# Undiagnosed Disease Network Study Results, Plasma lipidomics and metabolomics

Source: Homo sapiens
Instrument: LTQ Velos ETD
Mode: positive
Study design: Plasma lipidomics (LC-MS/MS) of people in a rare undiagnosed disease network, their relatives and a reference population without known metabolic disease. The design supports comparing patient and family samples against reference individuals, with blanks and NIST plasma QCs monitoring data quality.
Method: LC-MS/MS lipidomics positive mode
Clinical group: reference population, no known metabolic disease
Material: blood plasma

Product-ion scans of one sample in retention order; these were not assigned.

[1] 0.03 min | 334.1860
strong (>30%): 169.1092 171.0967 299.1301 316.2290 317.1576
medium (5-30%): 97.1233 101.0570 109.1022 113.0023 115.1068 123.1405 149.1111 155.1885 157.0264 167.0671 204.2236 271.1697 274.2112

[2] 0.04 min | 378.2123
strong (>30%): 99.0333 157.1602 343.1361 360.1464 361.2421
medium (5-30%): 97.1059 101.1366 111.1340 112.9894 115.0973 123.0754 127.1247 131.0398 141.0855 155.1482 159.1812 248.1340 318.3213

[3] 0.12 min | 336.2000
strong (>30%): 115.1241 318.2789 319.0977
medium (5-30%): 97.1203 99.1078 113.1284 121.1432 123.0776 139.0930 157.1103 162.1868 205.0895 245.2621 248.2209 273.1597 276.2184 278.2250 301.3317

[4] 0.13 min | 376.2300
strong (>30%): 99.0373 157.0404 341.1161 359.2050
medium (5-30%): 97.0557 111.0507 113.0776 115.0600 123.1609 141.1089 169.0443 299.2106 313.2241 358.4042
weak (<5%): 109.0642 171.1359 316.2016 357.2823

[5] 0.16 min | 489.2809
strong (>30%): 471.3115 472.2794 480.7581
medium (5-30%): 283.0937 299.2883 359.3624 369.1976 391.2295 401.1606 413.4237 415.3063 426.3124 427.5203 429.3019 431.2804 453.2093 454.2769 470.5743

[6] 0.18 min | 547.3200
strong (>30%): 417.2808 459.2608 487.2563 489.2487 512.3621 528.7128 529.4811 530.4094
medium (5-30%): 123.1359 317.2321 359.1881 401.3246 427.1734 433.4821 443.3153 449.0564 471.3748 503.4044

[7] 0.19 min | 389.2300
strong (>30%): 371.2457 372.2400
medium (5-30%): 223.2066 269.2513 312.2246 327.2164 329.3417 331.2936 343.3533 345.2440 347.2765 354.2783 361.1976
weak (<5%): 97.0989 109.1254 157.1486 291.1755 301.2595

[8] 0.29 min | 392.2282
strong (>30%): 357.1752 374.3087 375.1738
medium (5-30%): 97.0407 99.0319 111.1498 113.0478 115.1514 123.1524 127.0728 149.0576 157.0504 262.1772 280.1850 329.2404 341.3681 356.1103 373.4525

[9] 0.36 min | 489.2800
strong (>30%): 471.3151 472.2507 480.9539
medium (5-30%): 229.1935 285.0760 359.2539 369.2833 389.2871 391.1009 401.2785 412.3060 425.2202 431.2199 443.3142 445.3203 453.2847 454.3360 477.9688

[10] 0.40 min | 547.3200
strong (>30%): 417.1925 528.5600 529.4445 530.4096
medium (5-30%): 123.0435 405.2451 427.1580 443.2271 449.0688 459.2945 470.3149 473.3361 475.2815 487.1865 489.2832 503.3115 511.5005 512.3370

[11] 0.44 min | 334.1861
strong (>30%): 171.1367 317.1884
medium (5-30%): 97.0434 99.1270 101.0465 109.0868 111.0990 113.0494 115.1495 123.1133 149.0841 153.0934 155.1379 167.1984 169.1316 204.1539 299.2130 316.2167

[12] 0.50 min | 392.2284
strong (>30%): 357.2484 374.2996 375.1674
medium (5-30%): 97.0789 99.0863 101.1124 113.0187 115.1536 127.0818 141.0900 148.9757 150.0781 156.9892 169.1356 280.1735 329.1679 356.2360 373.2887

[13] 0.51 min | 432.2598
strong (>30%): 415.2738 416.3316
medium (5-30%): 99.1292 112.9778 123.1287 312.7894 319.2149 321.0053 322.9981 335.1760 345.2331 373.2884 387.4110 397.3930 398.3146 414.1559
weak (<5%): 211.1609 382.2782

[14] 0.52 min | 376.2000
strong (>30%): 99.0244 157.0449 341.1133 359.1385
medium (5-30%): 97.0052 113.1030 123.0072 125.1586 141.0165 169.0880 171.0778 183.1250 214.9883 299.1474 301.1780 357.3204 358.3270
weak (<5%): 115.1007

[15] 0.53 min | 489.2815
strong (>30%): 471.2250 472.2786 480.8854
medium (5-30%): 283.1581 300.8912 359.1876 369.2353 385.3654 391.0193 401.2623 413.3001 425.3382 429.2116 430.9113 443.4208 445.2179 453.1817 454.3586

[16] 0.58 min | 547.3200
strong (>30%): 417.1588 459.1601 512.3176 528.6183 529.3423 530.2397
medium (5-30%): 280.2673 285.0812 341.1148 357.2982 374.2513 427.2122 449.1341 471.2436 487.3476 489.4326 503.3033 511.2554

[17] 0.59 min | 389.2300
strong (>30%): 371.2014 372.2159
medium (5-30%): 291.0787 329.1945 343.2835 353.3318 354.2199
weak (<5%): 227.1613 243.2349 255.0542 259.3239 275.2889 301.3105 312.3126 315.1015 331.3158 345.2852 380.8584

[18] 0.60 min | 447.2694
strong (>30%): 318.1497 413.2686 431.3359
medium (5-30%): 97.0726 113.0628 115.1231 123.0991 137.0666 141.0464 157.1879 169.1040 187.0772 229.0612 371.2264 397.3346 412.6563 429.4517 430.4687

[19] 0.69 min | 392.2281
strong (>30%): 357.1679 374.3793 375.2000
medium (5-30%): 97.0641 99.1154 111.1059 113.0582 115.0680 123.0562 125.1409 127.0879 149.0614 157.0919 169.1263 187.0703 280.2353 315.2034 329.1407

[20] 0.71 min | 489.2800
strong (>30%): 471.3022 472.3286 480.6606
medium (5-30%): 283.0579 299.1295 357.1425 359.2893 369.2224 385.1882 391.0593 401.2359 412.2672 429.1393 431.2220 443.2404 445.3376 453.2184 454.2804

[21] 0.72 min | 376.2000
strong (>30%): 99.0147 157.0815 341.1147 359.1644
medium (5-30%): 97.1127 111.1376 113.1310 125.0522 141.1591 169.0745 299.1427 301.1085 358.4415
weak (<5%): 115.0219 123.1245 215.1555 316.2145 325.2269

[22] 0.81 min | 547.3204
strong (>30%): 417.2826 487.3217 512.2705 528.5595 529.3752 530.2412
medium (5-30%): 303.0919 329.1803 357.2904 427.1860 431.1664 433.1860 449.1815 459.0967 471.4158 489.2827 501.3440 503.3960

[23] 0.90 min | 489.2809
strong (>30%): 471.2444 472.3310 480.8071
medium (5-30%): 123.0351 271.1072 359.2271 369.2613 387.2722 391.2401 401.2156 412.2733 415.2411 426.2981 429.1454 431.2500 443.3876 453.3039 454.2162

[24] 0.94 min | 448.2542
strong (>30%): 318.1566 413.2293 431.2147
medium (5-30%): 97.0447 99.0970 109.0842 111.1385 113.0473 115.0535 123.0307 141.0630 157.0681 169.0940 186.9759 371.2522 381.2508 429.3472 430.3376

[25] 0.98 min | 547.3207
strong (>30%): 417.2956 449.0977 512.3199 528.6046 529.3858 530.3359
medium (5-30%): 123.0952 303.2482 357.3136 375.1696 427.2899 459.4840 470.3524 487.4064 489.4203 503.3702 511.2445 538.7989

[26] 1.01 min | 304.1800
strong (>30%): 287.1392
medium (5-30%): 99.0776 169.1830 227.2073 269.0950 286.2942
weak (<5%): 95.1232 111.1219 113.1379 127.1656 137.0785 157.1479 167.0399 183.1972 185.1426 229.2317 241.1700 259.0835

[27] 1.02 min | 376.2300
strong (>30%): 99.0954 157.0189 341.0940 359.1800
medium (5-30%): 97.0516 111.1453 113.1144 114.9997 123.1079 169.1477 171.0949 299.1904 358.3058
weak (<5%): 109.0529 141.0520 215.0501 301.0799 325.2328

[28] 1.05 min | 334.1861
strong (>30%): 171.0469 299.2195 316.3377 317.2124
medium (5-30%): 97.0564 99.0913 101.1290 109.0715 111.1491 113.0828 115.1183 123.1182 157.0449 167.1169 169.1175 215.1315 257.0826 271.2815

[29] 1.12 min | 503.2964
strong (>30%): 468.1928 485.1886 486.2761
medium (5-30%): 256.2524 264.3256 280.2851 281.1603 286.3018 373.2613 383.3466 405.0251 415.1767 441.3326 443.2771 445.2494 459.2799 467.2618 494.9797

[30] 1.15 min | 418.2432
strong (>30%): 401.2390 402.1857
medium (5-30%): 235.2227 251.1308 275.0349 293.2317 299.1948 305.1648 331.1874 341.3146 342.3124 357.2829 359.2666 361.2566 373.3195 375.2698 383.2360 384.1808

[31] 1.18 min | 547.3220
strong (>30%): 417.2233 487.2230 489.2361 512.2908 528.5477 529.3236 530.2839
medium (5-30%): 227.0706 245.2185 415.2631 427.2103 449.1032 459.3396 471.2920 501.4380 503.2211 511.1779 547.3271

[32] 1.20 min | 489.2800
strong (>30%): 454.3333 471.1852 472.2074 480.7806
medium (5-30%): 123.0617 227.1021 255.1487 283.1652 359.1568 369.1551 373.2666 386.9578 391.1754 412.2430 429.1552 431.2520 445.2815 453.0757

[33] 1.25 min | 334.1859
strong (>30%): 171.2140 317.1204
medium (5-30%): 96.9925 109.1413 111.0940 113.1409 115.1509 123.0803 137.1364 141.1406 149.0669 157.1083 169.0650 257.2047 271.0052 281.2606 299.2577 316.2132

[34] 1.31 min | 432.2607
strong (>30%): 415.2318 416.1959
medium (5-30%): 303.1682 319.1465 320.8541 335.0515 345.1647 373.1760 382.1279 387.2814 389.2949 397.1685 398.1912 405.3415
weak (<5%): 111.1476 356.1976 375.3380 391.2969

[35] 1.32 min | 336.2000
strong (>30%): 301.2020 318.2523 319.2152
medium (5-30%): 97.1251 99.1244 101.1368 109.1235 111.1239 115.0824 123.1536 131.0621 141.1123 222.0882 275.9654 278.1315 290.2610 294.2337 300.1195

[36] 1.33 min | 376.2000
strong (>30%): 99.0727 157.1019 341.1339 359.2331
medium (5-30%): 97.0811 111.1218 113.1099 115.1404 123.1385 141.0957 169.1090 299.0474 358.4238
weak (<5%): 125.0695 127.1700 138.9533 246.2368 357.3381

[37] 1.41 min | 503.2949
strong (>30%): 468.2168 484.7582 485.3887 486.2872
medium (5-30%): 264.2788 280.3026 281.1380 283.1714 286.3175 313.1988 371.2458 373.1659 405.0774 415.3159 443.1815 445.2740 459.2605 467.3147

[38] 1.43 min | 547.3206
strong (>30%): 417.3549 487.3224 489.4311 512.3423 528.6257 529.4253 530.2908
medium (5-30%): 280.2217 303.1505 327.2245 345.3977 427.2861 449.0863 459.2786 496.4052 501.6004 503.1626 538.5992

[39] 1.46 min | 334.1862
strong (>30%): 101.0553 113.0695 115.1390 149.0482 171.1256 299.2061 316.2252 317.2292
medium (5-30%): 99.1090 109.1224 123.0684 131.0594 157.1766 167.1752 169.2143 204.1874 271.2321 306.3063

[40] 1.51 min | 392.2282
strong (>30%): 113.1359 357.2099 374.2324 375.1509
medium (5-30%): 97.0472 99.0156 111.1098 115.0564 125.0895 127.1016 148.9685 157.1563 167.1244 169.1772 262.1003 280.1568 329.1790 373.2608

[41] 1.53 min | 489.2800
strong (>30%): 359.2805 471.1249 472.3217 480.7427
medium (5-30%): 123.0641 210.9430 255.1308 313.0609 391.2097 401.2749 412.2738 413.2828 426.2083 429.2169 431.3547 445.3003 453.3692 454.3038

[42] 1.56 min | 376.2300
strong (>30%): 99.0719 157.0363 341.1751 359.2339
medium (5-30%): 109.0966 113.1266 115.1550 141.1451 169.1234 171.0811 299.2139 313.2208 358.3396
weak (<5%): 185.1529 229.2351 301.2641 316.3313 357.4432

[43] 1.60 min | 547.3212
strong (>30%): 417.2246 512.2655 528.6287 529.3993 530.2870
medium (5-30%): 122.8898 139.1514 211.2057 343.2038 427.2285 433.2363 448.9678 459.3017 487.2050 489.3188 494.2760 503.2032 511.2712

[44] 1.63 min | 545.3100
strong (>30%): 415.2161 510.3187 527.2600 528.3454
medium (5-30%): 211.1241 255.0929 267.0970 311.1758 327.1488 355.1939 425.2952 447.1956 457.3292 485.1689 487.2383 501.2879 509.1056 545.3062

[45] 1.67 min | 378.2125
strong (>30%): 97.0776 99.0766 101.1185 113.1029 123.1232 141.1539 157.1959 343.2575 360.2699 361.1997
medium (5-30%): 84.9978 142.0244 143.0440 159.1456 179.1876 248.1881 311.2859 342.3521

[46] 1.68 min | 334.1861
strong (>30%): 101.1199 113.0530 317.1785
medium (5-30%): 97.1297 99.1082 109.1072 115.1346 123.1472 149.0768 153.1861 157.0139 167.1400 169.1161 171.2090 229.1927 257.1353 271.2339 299.1965

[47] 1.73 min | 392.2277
strong (>30%): 357.2223 374.2503 375.1684
medium (5-30%): 99.0502 111.1027 113.1059 115.1366 123.1411 127.0742 149.0000 153.0897 157.0517 167.0684 171.0948 280.2352 315.3138 329.3034 373.2835

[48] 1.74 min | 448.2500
strong (>30%): 413.1750 430.4857 431.1814
medium (5-30%): 97.0858 99.0278 109.1218 111.0788 113.0803 114.9997 123.0224 125.0588 137.1368 141.0537 157.0310 168.9839 204.1179 318.1555 371.1272

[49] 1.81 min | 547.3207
strong (>30%): 417.2599 489.1805 512.3049 528.6281 529.4468 530.2656
medium (5-30%): 303.1442 318.2054 357.1422 361.2233 387.1701 427.2035 449.1505 459.1714 485.5045 487.3574 503.3659 511.3597

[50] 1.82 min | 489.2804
strong (>30%): 454.3645 471.3215 472.3323 480.8606
medium (5-30%): 267.1492 283.0602 329.2086 345.3108 359.2739 367.2732 401.2883 411.2133 413.3289 429.2380 431.1848 443.1579 445.4329 453.4423

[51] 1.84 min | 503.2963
strong (>30%): 485.2807 486.2313
medium (5-30%): 123.0904 264.2940 280.2783 281.1984 327.3559 371.3550 373.2971 383.1782 405.2160 415.1243 443.2681 445.2534 459.1678 467.3557 468.2865 484.1693

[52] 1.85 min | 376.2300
strong (>30%): 99.0883 157.0514 341.2536 359.1809
medium (5-30%): 111.1479 113.1405 115.1339 123.1500 125.1156 169.2060 299.2428 313.1043 358.3976
weak (<5%): 109.0561 141.1123 155.0949 171.1362 325.1747

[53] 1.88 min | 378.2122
strong (>30%): 97.0472 99.1348 113.0827 115.0816 123.1457 141.0269 157.1720 248.2474 343.0652 360.3572 361.2601
medium (5-30%): 137.1494 142.1422 155.1128 159.2073 171.1465 320.3423 359.3535

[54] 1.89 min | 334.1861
strong (>30%): 316.2362 317.2473
medium (5-30%): 79.0327 95.1294 99.0671 101.1193 111.1007 113.0756 115.1497 123.1463 127.0923 149.1638 153.1794 157.1377 167.0723 169.1626 276.0699 299.1915

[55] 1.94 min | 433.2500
strong (>30%): 415.1960 416.2148
medium (5-30%): 303.1643 320.9914 334.8835 345.2320 356.2504 373.2836 375.2434 387.3097 397.2448 398.2079
weak (<5%): 113.0979 123.1331 313.1235 333.2635 369.3187 389.2566

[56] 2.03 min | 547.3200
strong (>30%): 417.3458 512.3650 528.5933 529.3870 530.2473
medium (5-30%): 377.0775 401.2717 427.2271 448.8928 459.3755 471.3242 486.7636 487.4518 489.4042 501.4081 503.2039 511.5986 539.0973

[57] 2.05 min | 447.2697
strong (>30%): 431.1169
medium (5-30%): 97.0722 109.0623 113.0772 115.0703 123.0666 125.0209 157.1074 169.0696 229.0941 243.2177 318.2204 371.3749 381.2875 385.3463 397.2023 413.2645 429.4930

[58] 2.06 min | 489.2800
strong (>30%): 471.3546 472.2846 480.8550
medium (5-30%): 123.0746 137.1706 303.2970 309.1307 359.1795 401.2799 412.2888 415.2773 428.6857 429.3503 443.2928 453.3379 454.3477 478.0768 481.5205

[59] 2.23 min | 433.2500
strong (>30%): 415.2667 416.2649
medium (5-30%): 263.1790 321.0702 373.2867 387.2343 397.3055 398.2763
weak (<5%): 127.0678 251.2043 303.2305 313.1737 319.1240 335.0678 369.0840 375.3013 382.2459 424.2603

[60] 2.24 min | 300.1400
strong (>30%): 283.2056
medium (5-30%): 254.2913 265.2333 282.1208
weak (<5%): 137.1577 199.0510 200.1632 212.1782 223.2217 236.0583 237.2523 240.1805 241.2605 242.2305 244.1242 255.2892 258.0927 264.2427

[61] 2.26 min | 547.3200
strong (>30%): 417.3532 512.3018 528.6528 529.3879 530.3391
medium (5-30%): 343.2665 361.2333 375.2208 427.2990 449.1385 459.2712 471.3545 487.4154 489.3664 501.4167 503.3867 511.2521 515.3441

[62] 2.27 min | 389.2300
strong (>30%): 371.1717 372.2156
medium (5-30%): 269.0368 329.2304 331.2219 343.2873 345.1592 353.1537 354.1505
weak (<5%): 207.2374 227.2490 241.2017 243.1753 326.2419 333.2463 344.2751 347.3128 361.3695

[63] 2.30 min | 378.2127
strong (>30%): 99.0245 343.0670 360.3309 361.2423
medium (5-30%): 97.1102 101.0303 109.1391 111.1277 113.0487 115.1103 123.1080 141.0921 155.1644 157.0356 159.0979 248.1811 315.1865 327.0942

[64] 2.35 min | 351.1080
strong (>30%): 109.1013 123.0802 154.1222 171.1206 263.1240 291.1577 292.8599 332.1856 333.1739
medium (5-30%): 117.0304 249.9193 270.9769

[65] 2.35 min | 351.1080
strong (>30%): 333.2072
medium (5-30%): 123.0268 157.1421 249.1610 251.2261 263.2763 289.2384 291.2617 293.1721 305.1477 307.3469 309.2737 315.2575 332.3335
weak (<5%): 193.2048 218.2336 287.2588 334.2328

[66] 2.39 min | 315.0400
strong (>30%): 282.9572 297.2171
medium (5-30%): 187.1906 199.1569 219.0005 255.1412 269.1591 279.2501 287.1637 296.2803 298.3108 300.0481
weak (<5%): 169.1992 171.0467 237.2791 241.2543 257.2465 271.2497

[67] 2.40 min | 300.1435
strong (>30%): 283.1472
medium (5-30%): 199.0970 254.1184 264.0384 265.1129 282.1884
weak (<5%): 109.0964 154.0389 168.0427 200.0543 216.2477 223.1651 225.0504 237.1681 255.2123 258.3171 267.8876 281.1783

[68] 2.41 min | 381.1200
strong (>30%): 363.2161
medium (5-30%): 123.0965 193.1640 209.1176 223.2748 267.1184 293.1433 303.1628 319.1954 321.1752 323.1090 335.2569 339.1850 345.3223 349.1694 353.1661 362.2349 364.2370

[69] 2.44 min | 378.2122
strong (>30%): 99.1129 113.1405 157.0752 360.2976 361.2565
medium (5-30%): 95.0842 97.0412 101.0917 111.1182 115.1163 123.0786 139.1726 141.0522 171.1182 248.1808 261.0807 342.3703 343.1625

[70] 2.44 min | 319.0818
strong (>30%): 301.2162 302.1570
medium (5-30%): 98.9773 137.1515 156.9660 158.0599 169.1686 177.1463 221.1692 255.2664 259.1355 261.3039 273.2430 275.2242 277.1867 283.3195 287.0985 300.2862

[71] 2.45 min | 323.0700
strong (>30%): 245.0866 291.0631 305.1087
medium (5-30%): 197.0719 227.0766 273.0442
weak (<5%): 123.1426 127.1060 167.0955 179.1485 209.1602 235.2126 263.1971 265.1522 277.2263 281.1432 287.2558

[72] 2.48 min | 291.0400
strong (>30%): 213.0463 259.0344 273.1340
medium (5-30%): 165.1092 274.2130
weak (<5%): 123.0874 127.0225 151.1259 169.1938 170.1591 195.1457 199.2084 227.1223 228.1576 231.2328 245.1899 249.2026 255.1595

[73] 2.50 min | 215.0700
strong (>30%): 119.0501
medium (5-30%): 83.0790 97.0090 101.0325 165.0209 197.0628
weak (<5%): 89.0256 137.1466 172.1917 183.0681 185.0929

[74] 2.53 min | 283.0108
strong (>30%): 89.1169 133.1018 177.1809 195.2089 209.1352 265.2263
medium (5-30%): 109.1168 123.0683 135.1150 137.1192 165.1717 169.1118 205.0960 219.1790 223.2069 237.2603 239.2104 247.2484
